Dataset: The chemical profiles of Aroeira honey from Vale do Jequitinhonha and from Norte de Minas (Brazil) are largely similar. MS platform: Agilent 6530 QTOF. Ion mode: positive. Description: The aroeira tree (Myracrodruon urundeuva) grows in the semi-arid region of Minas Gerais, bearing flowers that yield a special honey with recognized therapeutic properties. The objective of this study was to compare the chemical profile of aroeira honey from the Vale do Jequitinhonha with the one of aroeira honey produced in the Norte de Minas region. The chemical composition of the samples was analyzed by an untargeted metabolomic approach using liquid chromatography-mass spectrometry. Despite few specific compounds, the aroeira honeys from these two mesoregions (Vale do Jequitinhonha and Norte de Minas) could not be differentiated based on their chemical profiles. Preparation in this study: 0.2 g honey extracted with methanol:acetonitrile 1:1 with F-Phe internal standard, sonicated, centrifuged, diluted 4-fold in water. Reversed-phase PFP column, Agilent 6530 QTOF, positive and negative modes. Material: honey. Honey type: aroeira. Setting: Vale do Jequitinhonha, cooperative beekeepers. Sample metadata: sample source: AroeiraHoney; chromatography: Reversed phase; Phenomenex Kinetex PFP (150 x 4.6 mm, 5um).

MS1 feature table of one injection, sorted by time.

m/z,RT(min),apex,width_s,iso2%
120.907,6.79,1.3e3,14,-
162.130,6.80,1.5e3,10,-
190.088,6.80,1.1e3,13,-
297.242,6.81,1.4e3,11,-
141.003,6.81,1.2e3,10,-
414.270,6.82,1.4e3,14,-
231.082,6.82,1.0e3,11,-
441.802,6.82,9.8e2,13,-
274.118,6.84,1.5e3,4,-
116.931,6.84,1.1e3,11,-
151.029,6.84,1.0e3,5,-
230.128,6.85,1.5e3,4,-
265.023,6.85,1.4e3,9,-
219.045,6.85,1.2e3,4,-
395.180,6.85,9.9e2,3,-
138.965,6.85,1.5e3,15,-
156.076,6.85,1.4e3,4,-
393.298,6.85,1.3e3,47,-
126.967,6.85,1.3e3,24,-
339.106,6.85,1.1e3,9,-
342.109,6.85,9.5e2,3,-
298.130,6.87,3.2e3,6,-
173.107,6.87,2.7e3,3,-
152.981,6.87,1.5e3,15,-
131.069,6.87,1.2e3,7,-
150.114,6.87,1.1e3,5,-
230.177,6.87,9.8e2,2,-
134.062,6.87,9.7e2,5,-
109.102,6.87,9.5e2,6,-
157.077,6.88,1.4e3,14,-
148.076,6.88,1.3e3,6,-
234.113,6.88,1.2e3,3,-
125.023,6.88,1.0e3,4,-
262.110,6.89,1.5e3,6,-
227.127,6.89,1.0e3,3,-
284.149,6.90,2.1e3,4,-
389.132,6.90,1.6e3,4,-
247.109,6.90,1.5e3,5,-
205.098,6.90,1.4e3,4,-
111.045,6.90,1.0e3,29,-
188.070,6.90,2.3e3,4,-
252.125,6.90,1.4e3,3,-
339.155,6.90,1.3e3,5,-
150.112,6.90,1.3e3,6,-
144.082,6.90,1.1e3,13,-
231.085,6.90,1.0e3,5,-
175.920,6.90,1.0e3,22,-
141.002,6.90,1.0e3,14,-
118.066,6.91,2.5e3,5,-
148.040,6.91,1.9e3,4,-
237.087,6.91,1.8e3,4,-
120.044,6.91,1.7e3,5,-
262.144,6.91,1.1e3,5,-
202.051,6.91,1.0e3,4,-
105.035,6.91,1.0e3,14,-
115.931,6.91,9.3e2,5,-
174.054,6.92,2.0e3,3,-
279.158,6.92,1.4e3,19,-
245.079,6.92,9.3e2,3,-
233.138,6.92,9.2e2,26,-
192.066,6.93,2.6e3,5,-
174.057,6.93,2.1e3,5,-
382.148,6.93,1.5e3,6,-
137.966,6.94,1.4e3,9,-
177.101,6.94,9.4e2,4,-
107.052,6.95,1.1e3,6,-
176.071,6.95,1.0e3,9,-
104.050,6.95,9.4e2,4,-
141.961,6.96,1.4e3,4,-
167.035,6.96,1.0e3,19,-
162.129,6.96,1.8e3,6,-
116.932,6.96,1.4e3,38,-
339.159,6.96,1.2e3,12,-
204.063,6.96,1.1e3,11,-
365.104,6.96,1.0e3,8,-
158.995,6.96,9.4e2,9,-
543.183,6.97,1.7e3,4,-
316.994,6.97,9.7e2,7,-
141.959,6.98,1.4e3,17,-
309.122,6.98,9.3e2,6,-
315.158,6.99,1.3e3,20,-
441.803,6.99,1.1e3,10,-
216.980,6.99,9.7e2,17,-
445.799,7.00,1.4e3,6,-
529.152,7.01,1.4e3,3,-
309.126,7.02,1.0e3,6,-
204.101,7.02,1.0e3,8,-
240.943,7.03,2.8e3,43,-
185.112,7.03,1.3e3,24,-
227.125,7.03,1.1e3,5,-
135.079,7.03,1.0e3,8,-
114.949,7.03,9.3e2,11,-
161.060,7.04,1.1e3,17,-
206.118,7.04,9.6e2,6,-
141.004,7.05,9.9e2,4,-
116.069,7.05,9.4e2,8,-
265.024,7.06,1.5e3,28,-
303.147,7.06,1.2e3,3,-
395.182,7.06,1.1e3,4,-
174.147,7.06,1.0e3,11,-
121.030,7.06,2.6e3,47,-
297.241,7.06,1.5e3,21,-
243.943,7.06,1.0e3,7,-
441.805,7.06,9.4e2,4,-
329.173,7.07,1.8e3,20,-
224.094,7.07,1.2e3,4,-
105.034,7.07,1.1e3,2,-
400.151,7.08,1.1e3,3,-
162.131,7.08,9.9e2,6,-
273.186,7.08,9.8e2,6,-
138.962,7.08,9.4e2,5,-
149.060,7.09,1.6e3,6,-
289.155,7.09,1.6e3,4,-
216.123,7.09,1.1e3,10,-
127.041,7.09,1.1e3,8,-
367.151,7.09,1.0e3,4,-
133.928,7.10,2.2e3,13,-
136.075,7.10,2.0e3,3,-
122.056,7.10,1.2e3,4,-
148.076,7.10,1.0e3,3,-
112.956,7.11,2.0e3,15,-
149.057,7.11,1.6e3,3,-
166.959,7.11,1.2e3,11,-
111.043,7.11,9.6e2,5,-
126.949,7.11,9.6e2,8,-
132.081,7.12,3.3e3,9,-
152.981,7.12,1.6e3,47,-
134.894,7.12,1.4e3,36,-
329.144,7.12,1.2e3,3,-
243.940,7.12,1.0e3,13,-
150.112,7.12,9.7e2,6,-
512.373,7.12,1.4e3,4,-
120.954,7.13,1.8e3,32,-
123.117,7.13,1.3e3,15,-
243.123,7.13,1.2e3,5,-
446.205,7.13,1.1e3,13,-
100.956,7.14,1.9e3,7,-
189.102,7.14,1.0e3,3,-
152.903,7.15,2.0e3,52,-
107.050,7.15,1.8e3,5,-
104.058,7.15,1.3e3,4,-
123.100,7.16,2.1e3,6,-
231.085,7.16,1.0e3,25,-
349.140,7.17,3.5e3,4,-
276.124,7.17,2.8e3,4,-
145.078,7.17,1.1e3,3,-
339.106,7.17,9.7e2,6,-
176.073,7.18,1.4e3,7,-
140.956,7.19,1.0e3,7,-
345.110,7.20,1.1e3,6,-
333.105,7.21,1.6e3,9,-
311.137,7.21,1.1e3,7,-
187.151,7.22,9.9e2,7,-
217.107,7.23,2.0e3,8,-
339.109,7.23,1.4e3,10,-
382.150,7.23,1.3e3,20,-
446.200,7.23,1.1e3,8,-
234.150,7.24,1.2e3,33,-
126.948,7.24,1.0e3,3,-
174.991,7.24,9.7e2,8,-
131.069,7.24,9.5e2,7,-
268.146,7.25,1.1e3,8,-
133.054,7.28,3.1e3,4,-
166.086,7.28,1.6e3,5,-
441.802,7.28,1.2e3,15,-
185.114,7.28,1.1e3,7,-
192.101,7.28,1.6e3,6,-
176.071,7.28,1.2e3,10,-
194.118,7.29,1.9e3,6,-
138.965,7.29,1.5e3,25,-
417.164,7.29,1.3e3,3,-
132.045,7.29,1.2e3,6,-
175.087,7.29,9.7e2,5,-
133.100,7.29,9.4e2,7,-
154.087,7.30,3.8e3,5,-
395.182,7.30,1.9e3,4,-
134.943,7.30,1.1e3,39,-
200.092,7.31,2.4e3,5,-
156.138,7.31,1.9e3,4,-
123.117,7.31,1.7e3,10,-
222.075,7.31,1.2e3,4,-
389.179,7.31,9.2e2,12,-
191.118,7.32,3.6e3,3,-
129.102,7.32,1.6e3,3,-
162.112,7.32,1.1e3,11,-
129.047,7.33,1.2e3,2,-
193.930,7.33,1.1e3,14,-
140.960,7.33,1.1e3,7,-
135.043,7.33,1.0e3,7,-
122.970,7.33,1.0e3,4,-
124.076,7.34,3.6e3,5,-
101.039,7.34,3.6e3,5,-
109.046,7.34,3.4e3,4,-
123.060,7.34,2.7e3,4,-
117.058,7.34,2.6e3,8,-
111.061,7.34,2.6e3,3,-
222.025,7.34,1.6e3,4,-
137.063,7.34,1.5e3,5,-
393.294,7.34,1.5e3,7,-
297.240,7.34,1.4e3,12,-
279.160,7.34,1.2e3,6,-
142.085,7.34,1.1e3,5,-
228.041,7.34,1.0e3,4,-
255.269,7.34,1.0e3,13,-
105.035,7.35,1.2e3,6,-
414.266,7.35,1.0e3,8,-
313.121,7.36,1.2e3,5,-
441.807,7.36,1.1e3,5,44
445.796,7.37,1.3e3,7,-
329.124,7.37,1.1e3,5,-
247.110,7.37,1.0e3,3,-
122.967,7.38,1.1e3,3,-
303.149,7.39,9.5e2,5,-
509.176,7.39,1.2e3,4,-
102.946,7.39,9.8e2,4,-
137.965,7.40,1.2e3,14,-
236.150,7.40,1.0e3,5,-
107.047,7.40,9.8e2,6,-
334.141,7.41,1.1e3,5,-
145.075,7.42,1.7e3,4,-
128.144,7.43,3.9e3,22,-
166.959,7.43,1.6e3,17,-
122.054,7.43,1.3e3,15,-
223.064,7.43,1.1e3,11,-
265.027,7.43,1.1e3,5,-
127.073,7.44,1.5e3,3,-
161.058,7.44,1.3e3,5,-
135.053,7.44,1.3e3,4,-
258.171,7.44,1.9e3,15,-
360.108,7.44,1.3e3,7,-
167.035,7.44,1.0e3,27,-
395.182,7.45,3.6e3,4,-
149.059,7.45,2.6e3,18,-
154.050,7.45,2.3e3,4,-
133.065,7.45,1.2e3,14,-
243.943,7.45,9.7e2,10,-
176.108,7.46,3.9e3,4,-
321.144,7.46,1.4e3,5,-
329.173,7.46,1.3e3,16,-
297.242,7.46,1.3e3,11,-
417.166,7.46,1.2e3,4,-
159.066,7.47,3.2e3,4,-
113.964,7.47,2.2e3,92,-
130.086,7.47,1.5e3,10,-
222.114,7.47,1.2e3,4,-
190.087,7.48,2.8e3,36,-
441.803,7.48,1.5e3,13,-
179.072,7.49,1.4e3,5,-
193.929,7.49,1.0e3,5,-
380.131,7.50,9.5e2,3,-
322.131,7.51,1.8e3,4,-
170.997,7.51,1.3e3,28,-
146.061,7.52,3.1e3,4,-
217.106,7.52,1.9e3,12,-
185.111,7.52,1.6e3,26,-
382.145,7.52,1.1e3,11,-
301.190,7.53,1.7e3,8,-
300.182,7.53,1.2e3,3,-
308.115,7.55,1.4e3,2,-
124.040,7.55,1.2e3,8,-
135.045,7.55,1.2e3,12,-
216.979,7.55,1.1e3,11,-
220.134,7.55,2.8e3,4,-
382.150,7.55,1.3e3,9,-
144.101,7.55,1.3e3,17,-
122.069,7.55,1.1e3,3,-
178.088,7.55,9.7e2,15,-
373.185,7.56,3.6e3,4,-
322.202,7.56,3.0e3,3,-
165.055,7.56,2.1e3,6,-
310.096,7.56,1.8e3,13,-
141.003,7.56,1.3e3,3,-
127.039,7.57,1.6e3,37,-
207.031,7.57,1.2e3,10,-
138.966,7.58,1.3e3,9,-
234.148,7.58,1.2e3,12,-
174.992,7.58,1.1e3,8,-
581.097,7.58,9.9e2,3,-
414.270,7.59,1.2e3,19,-
303.146,7.60,1.3e3,16,-
154.976,7.60,1.0e3,14,-
281.101,7.60,1.0e3,5,-
136.076,7.60,3.5e3,4,-
109.066,7.60,1.3e3,12,-
116.931,7.60,1.3e3,13,-
175.921,7.60,1.2e3,8,-
124.965,7.60,1.1e3,15,-
297.241,7.61,1.9e3,9,-
502.193,7.61,1.9e3,9,-
279.160,7.61,1.4e3,32,-
122.969,7.61,1.3e3,32,-
150.112,7.61,1.1e3,9,-
351.080,7.61,1.0e3,28,-
322.200,7.64,1.1e3,4,-
202.089,7.64,1.1e3,4,-
136.062,7.65,1.2e3,4,-
138.963,7.66,1.3e3,5,-
141.002,7.66,1.2e3,24,-
298.096,7.66,1.1e3,3,-
121.083,7.66,1.0e3,7,-
291.137,7.67,2.7e3,4,-
398.182,7.67,1.8e3,5,-
245.078,7.67,1.3e3,8,-
201.124,7.67,1.1e3,9,-
150.113,7.68,9.7e2,8,-
334.128,7.69,1.7e3,3,-
243.942,7.69,9.6e2,14,-
165.102,7.71,2.6e3,4,-
162.091,7.71,1.5e3,4,-
196.097,7.71,2.0e3,11,-
281.136,7.71,1.9e3,4,-
389.178,7.71,1.4e3,4,-
208.096,7.71,1.4e3,8,-
239.148,7.71,1.1e3,8,-
238.144,7.72,2.6e3,5,-
175.087,7.72,1.7e3,5,-
265.025,7.72,1.4e3,17,-
402.114,7.72,1.1e3,9,-
233.136,7.72,1.1e3,5,-
341.265,7.72,9.7e2,11,-
179.071,7.73,3.2e3,10,-
150.092,7.73,1.4e3,8,-
215.118,7.73,1.3e3,3,-
135.078,7.73,9.3e2,10,-
342.145,7.74,3.6e3,11,-
391.285,7.74,1.6e3,12,-
427.162,7.74,1.1e3,4,-
132.045,7.74,1.0e3,7,-
137.060,7.75,2.8e3,10,-
149.059,7.75,2.0e3,7,-
217.105,7.75,1.6e3,23,-
140.957,7.75,1.5e3,20,-
266.137,7.75,1.2e3,4,-
170.997,7.75,1.1e3,6,-
105.037,7.75,9.5e2,4,-
162.056,7.76,2.9e3,4,-
301.190,7.76,1.6e3,3,-
144.103,7.76,9.5e2,8,-
216.124,7.77,1.1e3,7,-
153.139,7.77,3.6e3,33,-
312.146,7.77,3.1e3,9,-
360.152,7.77,2.2e3,7,-
244.941,7.77,1.8e3,10,-
297.241,7.77,1.7e3,17,-
234.149,7.77,1.1e3,4,-
309.098,7.78,3.0e3,8,-
116.932,7.78,1.5e3,6,-
376.080,7.78,1.5e3,6,-
382.148,7.78,1.4e3,28,-
146.061,7.79,2.0e3,6,-
105.034,7.79,1.1e3,10,-
255.268,7.79,9.8e2,16,-
247.109,7.80,3.2e3,5,-
201.103,7.80,1.2e3,4,-
277.096,7.80,1.0e3,13,-
236.150,7.80,9.6e2,2,-
219.050,7.81,1.1e3,11,-
116.929,7.82,1.5e3,9,-
110.976,7.82,2.6e3,121,-
144.082,7.82,9.6e2,11,-
140.959,7.83,1.3e3,4,-
122.055,7.83,1.0e3,6,-
275.111,7.85,2.4e3,12,-
393.299,7.85,1.4e3,17,-
126.952,7.85,1.0e3,10,-
162.113,7.85,9.6e2,14,-
111.044,7.85,9.3e2,17,-
124.963,7.86,9.4e2,7,-
315.157,7.87,1.8e3,8,-
123.117,7.87,1.6e3,2,-
338.144,7.87,1.3e3,14,-
320.186,7.87,1.3e3,4,-
441.062,7.87,1.1e3,2,-
334.108,7.87,9.4e2,6,-
158.079,7.87,1.3e3,4,-
124.039,7.87,1.1e3,8,-
262.137,7.87,1.0e3,7,-
265.023,7.90,1.3e3,12,-
186.150,7.91,1.9e3,8,-
310.131,7.91,1.1e3,3,-
158.060,7.91,9.5e2,6,-
217.108,7.92,1.2e3,8,-
126.968,7.93,1.5e3,27,-
320.131,7.93,1.1e3,11,-
231.121,7.93,2.7e3,17,-
193.931,7.93,1.3e3,22,-
327.135,7.94,3.3e3,4,-
479.166,7.94,2.9e3,4,-
328.139,7.94,1.5e3,6,-
121.085,7.94,1.2e3,8,-
387.163,7.95,1.4e3,6,-
188.111,7.95,1.0e3,3,-
319.129,7.96,3.3e3,19,-
365.106,7.96,2.2e3,8,-
147.044,7.96,1.5e3,4,-
234.046,7.97,3.5e3,4,-
149.060,7.97,2.6e3,8,-
119.049,7.97,2.2e3,5,-
501.159,7.97,1.7e3,4,-
371.168,7.97,1.6e3,4,-
